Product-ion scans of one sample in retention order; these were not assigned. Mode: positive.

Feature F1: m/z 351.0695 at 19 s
143.019 (99), 155.019 (148), 157.035 (237), 161.031 (111), 170.996 (149), 173.029 (253), 189.007 (124), 189.023 (106), 203.040 (184), 213.007 (202), 217.020 (101), 231.037 (351), 243.036 (104), 351.070 (999)

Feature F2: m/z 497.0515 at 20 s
158.997 (54), 170.996 (74), 172.953 (59), 189.007 (52), 196.953 (104), 214.964 (371), 226.964 (110), 232.975 (66), 244.973 (131), 256.972 (58), 274.977 (88), 316.988 (999), 334.996 (813), 358.013 (54)

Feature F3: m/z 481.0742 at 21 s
143.020 (32), 173.030 (61), 180.976 (35), 185.030 (37), 198.986 (338), 203.040 (39), 216.996 (57), 221.051 (36), 228.995 (80), 240.993 (99), 259.000 (101), 282.998 (75), 301.009 (999), 319.019 (500)

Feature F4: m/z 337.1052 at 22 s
98.976 (71), 156.981 (92), 170.997 (73), 174.992 (833), 189.007 (87), 191.020 (142), 193.002 (768), 217.002 (999), 217.020 (164), 229.020 (65), 235.012 (340), 247.012 (215), 277.023 (74), 337.106 (882)

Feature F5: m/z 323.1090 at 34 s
135.031 (65), 158.061 (86), 173.011 (75), 305.110 (101), 323.110 (999)

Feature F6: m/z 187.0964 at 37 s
56.965 (429), 71.050 (191), 81.070 (640), 95.086 (248), 99.081 (608), 109.065 (521), 123.081 (437), 127.076 (358), 141.091 (851), 145.017 (182), 151.076 (188), 169.017 (187), 169.086 (293), 187.095 (999)

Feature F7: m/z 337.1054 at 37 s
54.982 (22), 75.066 (23), 106.989 (23), 128.861 (22), 145.014 (129), 163.024 (35), 173.009 (172), 191.019 (125), 222.225 (25), 319.131 (46), 320.159 (29), 337.105 (999)

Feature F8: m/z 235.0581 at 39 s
57.992 (30), 97.064 (40), 103.039 (109), 113.963 (58), 121.040 (77), 131.974 (49), 139.051 (57), 172.952 (75), 207.066 (96), 235.058 (999)

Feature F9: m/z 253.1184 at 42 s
60.045 (58), 69.070 (105), 73.065 (47), 89.060 (41), 97.065 (118), 103.039 (61), 120.081 (86), 121.040 (231), 139.050 (421), 166.086 (110), 177.066 (31), 207.114 (26), 235.108 (499), 253.121 (999)

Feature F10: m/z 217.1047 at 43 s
56.966 (47), 70.006 (40), 94.104 (45), 97.029 (79), 173.993 (50), 194.944 (56), 196.205 (44), 199.064 (137), 217.105 (999)

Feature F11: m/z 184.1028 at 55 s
69.021 (36), 70.084 (38), 71.101 (37), 83.073 (42), 98.060 (114), 138.055 (73), 138.091 (57), 166.087 (119), 184.103 (999)

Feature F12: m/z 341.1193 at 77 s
65.059 (51), 77.083 (49), 119.077 (46), 171.156 (68), 286.087 (49), 341.118 (999)

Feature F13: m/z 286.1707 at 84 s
96.123 (50), 244.975 (194), 268.162 (105), 286.171 (999)

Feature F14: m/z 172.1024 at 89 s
56.965 (78), 59.040 (43), 60.080 (40), 66.945 (39), 72.081 (110), 89.940 (141), 107.951 (134), 112.047 (65), 125.961 (195), 130.966 (224), 140.043 (98), 144.063 (54), 148.977 (852), 172.103 (999)

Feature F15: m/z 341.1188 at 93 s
68.947 (44), 83.882 (42), 136.886 (57), 153.871 (46), 323.148 (125), 341.119 (999)

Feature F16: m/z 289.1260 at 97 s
60.914 (51), 90.977 (156), 120.009 (50), 123.044 (109), 129.827 (58), 139.040 (66), 243.018 (91), 289.126 (999)

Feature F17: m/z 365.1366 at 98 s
51.990 (40), 53.039 (45), 132.837 (43), 149.103 (43), 347.167 (377), 365.136 (999)

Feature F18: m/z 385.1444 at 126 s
56.897 (27), 56.934 (28), 167.070 (79), 248.805 (35), 367.209 (66), 385.144 (999)

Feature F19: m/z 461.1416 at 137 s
66.963 (37), 86.097 (50), 120.982 (48), 201.115 (44), 203.032 (127), 205.048 (326), 234.050 (125), 431.133 (139), 461.142 (999)

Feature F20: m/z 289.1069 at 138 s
81.034 (103), 123.044 (107), 127.039 (199), 135.044 (109), 139.039 (105), 180.079 (113), 183.081 (135), 201.091 (170), 211.075 (118), 219.102 (167), 229.086 (113), 246.088 (99), 261.112 (999), 289.105 (806)

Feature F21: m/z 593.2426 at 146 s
53.005 (28), 73.947 (26), 142.000 (31), 203.053 (91), 205.047 (55), 223.131 (151), 267.121 (89), 285.132 (746), 289.089 (107), 331.100 (118), 349.111 (596), 373.146 (38), 447.184 (380), 593.242 (999)

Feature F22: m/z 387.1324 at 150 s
57.078 (10), 185.874 (11), 213.044 (230), 229.076 (13), 231.054 (999), 249.065 (419), 254.071 (26), 387.133 (270)

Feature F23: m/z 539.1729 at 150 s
52.024 (130), 85.871 (161), 165.154 (181), 175.037 (999), 185.042 (251), 210.161 (163), 232.071 (520), 257.891 (183), 267.086 (233), 329.084 (717)

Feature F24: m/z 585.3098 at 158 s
52.978 (51), 158.096 (75), 181.049 (158), 500.509 (70), 567.298 (514), 585.309 (999)

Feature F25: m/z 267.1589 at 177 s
99.044 (308), 111.081 (146), 123.081 (222), 125.060 (160), 125.096 (290), 149.096 (219), 167.107 (269), 189.128 (248), 191.107 (337), 207.138 (195), 209.117 (999), 231.138 (231), 249.149 (536), 267.158 (639)

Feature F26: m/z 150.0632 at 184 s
95.049 (7), 96.052 (15), 105.033 (183), 106.037 (621), 150.063 (999)

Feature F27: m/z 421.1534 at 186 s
99.044 (26), 133.100 (25), 181.050 (25), 197.012 (40), 211.064 (68), 217.075 (26), 229.075 (999), 247.086 (646), 252.092 (28), 267.053 (55), 317.128 (35), 361.158 (25), 403.212 (37), 421.155 (412)

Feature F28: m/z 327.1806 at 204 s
59.050 (200), 81.070 (136), 89.060 (146), 95.049 (144), 95.086 (165), 111.080 (172), 123.081 (209), 145.065 (395), 183.101 (152), 221.117 (999), 239.128 (753), 265.144 (279), 291.194 (365), 327.178 (575)

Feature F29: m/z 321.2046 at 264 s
71.086 (53), 95.086 (70), 99.080 (47), 109.065 (54), 109.102 (39), 119.086 (49), 121.101 (49), 131.085 (40), 135.117 (41), 149.097 (48), 171.137 (37), 183.100 (36), 303.196 (64), 321.204 (999)

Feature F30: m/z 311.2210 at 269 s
67.055 (334), 81.070 (442), 93.070 (248), 95.086 (424), 99.081 (194), 107.086 (260), 109.101 (413), 121.101 (184), 125.096 (187), 139.112 (247), 156.077 (192), 275.201 (403), 293.211 (579), 311.220 (999)

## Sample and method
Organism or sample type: Homo sapiens
Instrument: Q Exactive
Study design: Swab samples from skin, nasal cavity, saliva and stool of a single patient with a Staphylococcus aureus device infection were profiled by untargeted metabolomics during bacteriophage therapy added to antibiotics. The design follows the patient over time to see whether metabolite profiles change during therapy.
Treatment: bacteriophage therapy with antibiotics
Material: skin swab
Time: day 3
Extract: ethanol-water (1:1)
Method: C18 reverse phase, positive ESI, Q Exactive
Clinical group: Staphylococcus aureus device infection
Project: Bacteriophage
